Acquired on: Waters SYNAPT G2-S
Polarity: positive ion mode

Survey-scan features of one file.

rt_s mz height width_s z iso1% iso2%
579 721.4461 1.6e4 53 - - -
579 791.4917 1.6e4 74 - - -
579 704.4405 1.5e4 44 - - -
579 802.5046 1.5e4 53 - - -
579 725.4639 1.5e4 38 - - -
579 780.4812 1.4e4 48 - - -
579 821.5238 1.4e4 44 - - -
579 700.4334 1.4e4 60 - - -
579 809.5011 1.4e4 60 - - -
579 816.5209 1.4e4 64 - - -
579 792.4925 1.4e4 18 - - -
579 645.4023 1.4e4 43 - - -
579 787.5054 1.4e4 53 - - -
579 693.4536 1.4e4 22 - - -
579 779.4828 1.3e4 60 - - -
579 740.4726 1.3e4 82 - - -
579 748.4624 1.2e4 39 3 71 -
579 707.4339 1.2e4 55 - - -
579 747.9690 1.2e4 30 2 105 -
579 774.9881 1.2e4 51 2 147 -
579 667.4189 1.2e4 78 - - -
579 688.4416 1.2e4 39 - - -
579 700.0992 1.1e4 27 3 120 -
579 773.9926 1.1e4 43 - - -
579 732.4736 1.1e4 25 - - -
579 748.9661 1.1e4 48 2 147 -
579 729.4509 1.0e4 120 - - -
579 842.5384 1.0e4 30 - - -
579 726.9513 1.0e4 48 - - -
579 662.4128 1.0e4 94 - - -
579 720.2581 1.0e4 55 - - -
579 749.2802 9.9e3 30 - - -
579 648.3996 9.0e3 30 - - -
579 682.9220 8.9e3 48 - - -
579 819.0140 8.8e3 39 - - -
579 849.5326 8.7e3 111 - - -
579 746.9672 8.4e3 39 - - -
579 765.4930 8.3e3 102 - - -
579 694.7674 8.3e3 63 - - -
579 714.1153 8.1e3 64 3 170 -
